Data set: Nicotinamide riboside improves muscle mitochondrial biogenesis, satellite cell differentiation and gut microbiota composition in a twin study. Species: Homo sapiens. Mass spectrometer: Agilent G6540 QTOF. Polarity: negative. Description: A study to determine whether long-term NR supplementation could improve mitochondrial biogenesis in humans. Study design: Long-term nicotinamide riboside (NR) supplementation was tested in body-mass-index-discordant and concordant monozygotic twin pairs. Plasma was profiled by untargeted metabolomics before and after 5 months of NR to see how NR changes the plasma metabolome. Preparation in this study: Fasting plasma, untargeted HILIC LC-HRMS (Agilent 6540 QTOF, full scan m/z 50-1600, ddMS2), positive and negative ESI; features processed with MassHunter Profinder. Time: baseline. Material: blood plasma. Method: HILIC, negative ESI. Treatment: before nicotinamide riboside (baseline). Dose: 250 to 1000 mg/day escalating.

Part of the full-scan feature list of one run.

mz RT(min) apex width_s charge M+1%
626.999 2.45 9.2e2 42 - -
653.000 2.45 8.4e2 23 - -
394.991 2.47 1.0e3 14 - -
602.998 2.47 9.2e2 32 - -
492.999 2.47 9.2e2 28 - -
570.993 2.47 8.4e2 9 - -
783.007 2.47 8.3e2 35 - -
525.001 2.47 8.1e2 7 - -
350.994 2.48 1.1e3 13 - -
500.994 2.48 1.1e3 18 - -
458.993 2.48 1.1e3 22 - -
572.992 2.48 1.1e3 6 - -
666.998 2.48 1.0e3 10 - -
547.002 2.48 9.7e2 42 - -
449.000 2.48 9.5e2 18 - -
567.000 2.48 9.3e2 31 - -
554.999 2.48 9.2e2 42 - -
689.002 2.48 8.9e2 7 - -
657.001 2.48 8.3e2 28 - -
611.004 2.48 7.9e2 5 - -
428.992 2.48 7.6e2 6 - -
796.997 2.48 7.6e2 9 - -
314.991 2.49 1.2e3 20 - -
286.994 2.49 1.1e3 8 - -
582.998 2.49 1.1e3 35 - -
463.001 2.49 1.0e3 13 - -
648.997 2.49 8.9e2 31 - -
681.003 2.49 8.8e2 23 - -
534.998 2.49 8.6e2 18 - -
274.992 2.49 8.2e2 10 - -
717.004 2.49 7.7e2 9 - -
505.000 2.50 1.1e3 42 - -
322.993 2.50 9.9e2 21 - -
619.004 2.50 9.7e2 10 - -
590.995 2.50 9.5e2 41 - -
426.991 2.50 9.2e2 20 - -
436.994 2.50 8.8e2 22 - -
719.003 2.50 8.4e2 4 - -
348.993 2.50 8.3e2 29 - -
755.007 2.50 8.0e2 13 - -
518.999 2.50 7.9e2 16 - -
385.000 2.50 7.6e2 4 - -
775.015 2.50 7.5e2 6 - -
594.997 2.50 7.5e2 27 - -
342.988 2.51 9.7e2 13 - -
522.995 2.51 9.6e2 15 - -
526.995 2.51 9.0e2 39 - -
412.993 2.51 8.8e2 10 - -
616.998 2.51 8.8e2 20 - -
502.994 2.51 8.6e2 23 - -
444.989 2.51 8.5e2 24 - -
334.996 2.51 8.3e2 8 - -
398.995 2.51 8.2e2 17 - -
414.993 2.51 8.2e2 5 - -
624.999 2.51 8.1e2 13 - -
519.006 2.51 8.0e2 9 - -
685.004 2.51 7.9e2 14 - -
715.000 2.51 7.8e2 21 - -
456.994 2.51 7.7e2 11 - -
308.999 2.52 1.1e3 15 - -
434.996 2.52 1.0e3 17 - -
226.995 2.52 9.1e2 9 - -
446.998 2.52 8.5e2 10 - -
655.003 2.52 8.2e2 50 - -
811.003 2.52 7.8e2 22 - -
378.997 2.52 7.6e2 4 - -
201.035 2.52 7.4e2 5 - -
450.994 2.53 1.1e3 31 - -
550.999 2.53 9.4e2 18 - -
300.990 2.53 9.3e2 7 - -
711.012 2.53 8.8e2 7 - -
763.004 2.53 8.8e2 27 - -
292.988 2.53 8.5e2 15 - -
592.996 2.53 8.2e2 9 - -
538.991 2.53 8.1e2 8 - -
372.991 2.53 8.0e2 9 - -
601.007 2.54 1.1e3 7 - -
550.993 2.54 1.1e3 6 - -
130.992 2.54 9.1e2 53 - -
527.003 2.54 9.0e2 5 - -
891.012 2.54 8.9e2 7 - -
494.995 2.54 8.8e2 20 - -
584.991 2.54 8.6e2 5 - -
692.995 2.54 8.5e2 8 - -
431.001 2.54 8.3e2 4 - -
332.996 2.54 8.3e2 18 - -
561.004 2.54 7.7e2 7 - -
474.998 2.54 7.5e2 15 - -
1033.992 2.54 7.4e2 34 1 81
406.996 2.55 1.1e3 23 - -
580.998 2.55 9.2e2 9 - -
470.995 2.56 1.0e3 22 - -
579.005 2.56 9.8e2 13 - -
687.002 2.56 9.5e2 21 - -
360.996 2.56 9.4e2 4 - -
468.993 2.57 9.7e2 54 - -
404.999 2.57 8.5e2 5 - -
384.991 2.58 8.6e2 21 - -
744.995 2.58 8.3e2 7 - -
705.001 2.58 8.1e2 37 - -
439.001 2.58 7.8e2 6 - -
537.001 2.59 1.1e3 23 - -
488.990 2.59 9.3e2 13 - -
679.001 2.59 8.9e2 45 - -
518.991 2.59 8.9e2 7 - -
396.992 2.59 8.2e2 4 - -
781.000 2.59 7.7e2 24 - -
953.018 2.59 7.4e2 13 - -
362.991 2.60 9.8e2 4 - -
424.992 2.60 9.1e2 16 - -
410.999 2.60 7.6e2 4 - -
520.998 2.61 9.2e2 21 - -
548.998 2.61 8.2e2 13 - -
281.001 2.61 8.2e2 4 - -
394.983 2.61 7.7e2 4 - -
813.006 2.61 7.6e2 17 - -
458.985 2.62 9.0e2 5 - -
569.000 2.63 9.0e2 20 - -
532.999 2.63 8.6e2 12 - -
556.999 2.63 8.4e2 15 - -
731.001 2.63 8.2e2 51 - -
626.999 2.63 8.1e2 24 - -
446.991 2.63 7.7e2 7 - -
378.999 2.63 7.4e2 4 - -
514.995 2.64 1.1e3 9 - -
684.999 2.64 9.3e2 16 - -
646.999 2.64 8.7e2 26 - -
236.980 2.64 8.7e2 19 - -
604.995 2.64 7.4e2 10 - -
432.998 2.65 9.6e2 9 - -
512.999 2.65 9.2e2 37 - -
462.993 2.65 8.1e2 17 - -
518.999 2.65 7.8e2 12 - -
675.002 2.65 7.8e2 35 - -
364.997 2.65 7.5e2 9 - -
418.996 2.66 1.1e3 22 - -
662.997 2.66 9.0e2 17 - -
538.996 2.66 8.4e2 12 - -
608.999 2.66 8.1e2 46 - -
689.003 2.66 7.8e2 4 - -
610.997 2.66 7.7e2 16 - -
576.994 2.66 7.5e2 12 - -
500.999 2.67 1.1e3 19 - -
589.000 2.67 9.1e2 17 - -
697.001 2.67 8.4e2 24 - -
465.000 2.67 8.1e2 6 - -
710.997 2.67 8.1e2 10 - -
751.011 2.67 7.7e2 12 - -
394.992 2.68 9.1e2 5 - -
342.028 2.68 7.8e2 13 - -
560.999 2.68 7.7e2 10 - -
765.001 2.68 7.6e2 11 - -
474.995 2.68 7.6e2 9 - -
401.000 2.69 9.5e2 4 - -
497.003 2.69 8.9e2 10 - -
378.988 2.69 8.0e2 4 - -
682.993 2.69 7.7e2 23 - -
420.995 2.70 9.5e2 29 - -
565.002 2.70 9.3e2 17 - -
430.994 2.70 9.2e2 15 - -
410.990 2.70 8.5e2 7 - -
516.994 2.70 8.0e2 12 - -
334.990 2.70 7.8e2 3 - -
386.998 2.70 7.8e2 4 - -
416.997 2.71 1.1e3 32 - -
307.000 2.71 1.1e3 19 - -
454.997 2.71 9.2e2 34 - -
446.999 2.71 7.7e2 10 - -
563.002 2.72 1.1e3 19 - -
428.994 2.72 8.4e2 16 - -
392.989 2.72 8.3e2 13 - -
478.996 2.73 1.1e3 17 - -
522.998 2.73 9.3e2 12 - -
787.002 2.73 7.8e2 42 - -
372.992 2.73 7.4e2 4 - -
624.996 2.74 9.7e2 21 - -
524.996 2.74 8.8e2 31 - -
661.000 2.74 8.5e2 28 - -
600.999 2.74 8.0e2 15 - -
456.992 2.75 1.1e3 7 - -
502.999 2.75 9.6e2 13 - -
511.001 2.75 8.5e2 6 - -
650.997 2.75 8.5e2 10 - -
288.992 2.75 8.2e2 7 - -
841.010 2.75 7.4e2 10 - -
336.991 2.76 1.1e3 14 - -
314.990 2.76 1.0e3 15 - -
406.991 2.76 9.9e2 7 - -
418.991 2.76 8.7e2 8 - -
463.000 2.76 7.7e2 15 - -
432.995 2.77 1.1e3 31 - -
620.999 2.77 9.5e2 15 - -
634.999 2.77 9.2e2 15 - -
332.997 2.77 9.1e2 20 - -
412.991 2.77 8.3e2 19 - -
544.989 2.77 8.1e2 7 - -
366.994 2.78 1.0e3 13 - -
450.995 2.78 8.5e2 12 - -
550.995 2.78 7.6e2 12 - -
396.993 2.79 1.1e3 17 - -
341.000 2.79 9.6e2 9 - -
567.000 2.79 8.8e2 20 - -
612.993 2.79 8.2e2 12 - -
248.961 2.80 9.5e2 40 - -
614.998 2.80 8.8e2 46 - -
250.993 2.80 8.5e2 13 - -
476.985 2.80 8.1e2 7 - -
342.986 2.81 9.2e2 8 - -
579.000 2.81 8.9e2 6 - -
514.992 2.81 7.8e2 6 - -
652.998 2.81 7.8e2 5 - -
592.992 2.81 7.4e2 13 - -
458.989 2.82 1.1e3 6 - -
430.999 2.82 9.8e2 6 - -
553.002 2.82 9.3e2 7 - -
863.000 2.82 7.4e2 23 - -
729.001 2.82 7.4e2 21 - -
436.992 2.83 9.5e2 13 - -
581.000 2.83 9.3e2 5 - -
496.995 2.84 8.4e2 7 - -
514.999 2.84 8.4e2 32 - -
544.999 2.84 8.2e2 4 - -
851.004 2.84 7.5e2 36 - -
632.995 2.85 1.1e3 22 - -
638.998 2.85 8.4e2 21 - -
298.996 2.85 8.3e2 27 - -
486.997 2.85 7.9e2 8 - -
590.990 2.85 7.9e2 12 - -
658.993 2.85 7.5e2 4 - -
629.003 2.86 9.9e2 9 - -
364.998 2.86 8.5e2 6 - -
675.002 2.86 8.3e2 18 - -
695.002 2.86 8.1e2 12 - -
352.994 2.86 7.5e2 6 - -
344.985 2.87 1.1e3 10 - -
646.995 2.87 8.7e2 14 - -
372.998 2.87 8.6e2 15 - -
556.999 2.87 7.9e2 16 - -
669.005 2.87 7.7e2 6 - -
500.992 2.87 7.7e2 4 - -
324.993 2.88 1.0e3 31 - -
510.994 2.88 9.9e2 10 - -
666.999 2.88 9.5e2 25 - -
533.001 2.88 9.3e2 14 - -
384.995 2.88 9.0e2 7 - -
801.003 2.88 8.4e2 48 - -
470.995 2.88 8.2e2 21 - -
484.995 2.88 8.0e2 15 - -
837.005 2.88 7.9e2 11 - -
766.996 2.88 7.6e2 16 - -
677.005 2.88 7.6e2 13 - -
587.000 2.89 1.1e3 42 - -
376.992 2.89 9.7e2 15 - -
596.996 2.89 8.5e2 19 - -
534.992 2.89 7.9e2 5 - -
749.003 2.89 7.9e2 37 - -
476.993 2.89 7.5e2 13 - -
394.989 2.90 1.0e3 20 - -
362.987 2.90 9.0e2 10 - -
392.982 2.90 8.7e2 3 - -
465.001 2.90 8.4e2 8 - -
458.995 2.90 8.4e2 4 - -
274.995 2.90 7.9e2 19 - -
758.997 2.90 7.8e2 10 - -
740.993 2.90 7.8e2 17 - -
406.995 2.91 1.0e3 24 - -
314.990 2.91 1.0e3 20 - -
490.999 2.91 9.6e2 11 - -
544.990 2.91 9.3e2 4 - -
420.999 2.91 8.3e2 18 - -
489.000 2.92 9.0e2 6 - -
599.000 2.92 8.9e2 26 - -
466.995 2.92 8.7e2 9 - -
577.002 2.92 8.3e2 14 - -
536.994 2.92 8.3e2 20 - -
656.997 2.92 8.1e2 23 - -
698.997 2.92 8.0e2 23 - -
305.002 2.92 7.9e2 6 - -
316.990 2.92 7.8e2 10 - -
436.998 2.92 7.7e2 4 - -
312.993 2.92 7.5e2 7 - -
564.996 2.93 9.8e2 8 - -
547.002 2.93 9.3e2 12 - -
663.003 2.93 9.3e2 12 - -
490.993 2.93 8.2e2 7 - -
334.990 2.93 7.6e2 5 - -
637.003 2.94 9.8e2 48 - -
492.996 2.94 9.6e2 18 - -
486.993 2.94 9.6e2 3 - -
672.993 2.94 9.0e2 4 - -
428.991 2.94 8.5e2 8 - -
649.002 2.94 8.4e2 21 - -
727.005 2.94 8.3e2 18 - -
346.995 2.95 1.1e3 23 - -
336.990 2.95 9.3e2 17 - -
687.004 2.95 8.5e2 26 - -
659.002 2.95 8.2e2 14 - -
488.993 2.95 8.2e2 7 - -
314.994 2.96 1.1e3 12 - -
685.002 2.96 1.0e3 8 - -
689.001 2.96 8.0e2 24 - -
509.003 2.96 7.9e2 6 - -
653.006 2.96 7.9e2 4 1 42
494.988 2.96 7.8e2 6 - -
588.999 2.96 7.8e2 23 - -
378.995 2.96 7.6e2 4 - -
356.997 2.97 1.2e3 18 - -
226.995 2.97 1.1e3 15 - -
352.991 2.97 9.2e2 13 - -
341.006 2.97 8.6e2 9 - -
641.004 2.97 8.3e2 21 - -
417.000 2.97 8.2e2 6 - -
690.999 2.97 7.8e2 29 - -
711.005 2.97 7.8e2 21 - -
708.994 2.97 7.5e2 6 - -
574.997 2.97 7.4e2 17 - -
422.998 2.98 1.0e3 15 - -
340.999 2.98 9.6e2 15 - -
386.991 2.98 9.5e2 12 - -
530.994 2.98 9.2e2 43 - -
537.006 2.98 8.3e2 10 - -
354.993 2.98 8.2e2 7 - -
513.001 2.98 8.1e2 17 - -
290.987 2.98 8.1e2 8 - -
428.997 2.98 8.1e2 12 - -
482.995 2.99 1.1e3 42 - -
438.996 2.99 9.9e2 29 - -
534.998 2.99 8.4e2 4 - -
430.989 2.99 7.9e2 5 - -
291.008 2.99 7.7e2 6 - -
502.995 3.00 9.9e2 17 - -
543.002 3.00 9.3e2 18 - -
645.002 3.00 8.6e2 56 - -
330.995 3.00 7.6e2 13 - -
560.994 3.00 7.6e2 6 - -
533.000 3.00 7.6e2 11 - -
448.997 3.02 9.6e2 13 - -
470.993 3.02 8.9e2 7 - -
495.005 3.02 8.5e2 4 - -
673.001 3.02 8.5e2 9 - -
388.996 3.02 8.4e2 12 - -
559.000 3.02 8.1e2 18 - -
538.997 3.02 8.1e2 9 - -
366.997 3.03 9.7e2 6 - -
719.003 3.03 8.4e2 23 - -
283.001 3.03 7.5e2 6 - -
755.004 3.03 7.4e2 4 - -
332.995 3.04 1.1e3 16 - -
400.994 3.04 1.1e3 28 - -
548.996 3.04 9.9e2 18 - -
610.998 3.04 9.1e2 20 - -
344.990 3.04 8.6e2 10 - -
230.992 3.04 8.3e2 6 - -
791.000 3.04 7.8e2 40 - -
414.993 3.04 7.7e2 5 - -
336.995 3.04 7.6e2 6 - -
600.995 3.05 9.9e2 8 - -
372.988 3.05 8.5e2 7 - -
302.988 3.05 8.3e2 7 - -
579.001 3.05 8.1e2 13 - -
747.010 3.05 7.7e2 7 - -
288.995 3.05 7.5e2 12 - -
613.002 3.06 1.0e3 15 - -
450.993 3.06 1.0e3 4 - -
456.993 3.06 1.0e3 14 - -
262.992 3.06 9.0e2 26 - -
418.992 3.06 8.7e2 14 - -
566.999 3.06 8.6e2 17 - -
416.992 3.06 8.6e2 12 - -
472.992 3.06 8.1e2 8 - -
736.997 3.06 8.1e2 21 - -
342.990 3.06 8.0e2 15 - -
716.997 3.06 7.4e2 10 - -
552.999 3.07 9.4e2 14 - -
430.998 3.07 9.0e2 12 - -
627.001 3.07 8.7e2 6 - -
634.996 3.07 8.6e2 11 - -
292.987 3.07 8.5e2 23 - -
306.994 3.07 8.0e2 12 - -
652.993 3.07 7.9e2 17 - -
585.000 3.07 7.7e2 14 - -
686.997 3.07 7.4e2 9 - -
520.996 3.08 9.6e2 18 - -
677.001 3.08 9.0e2 17 - -
487.000 3.08 8.8e2 7 - -
452.998 3.08 8.6e2 11 - -
496.996 3.08 8.3e2 9 - -
228.992 3.08 8.2e2 6 - -
733.004 3.08 8.1e2 24 - -
667.004 3.08 8.0e2 8 - -
434.998 3.08 7.7e2 17 - -
763.005 3.08 7.6e2 7 - -
490.995 3.08 7.5e2 9 - -
564.991 3.08 7.5e2 7 - -
324.993 3.09 1.1e3 7 - -
396.993 3.09 9.4e2 9 - -
489.001 3.09 8.9e2 9 - -
532.991 3.09 7.9e2 6 - -
734.995 3.09 7.5e2 7 - -
362.995 3.09 7.5e2 10 - -
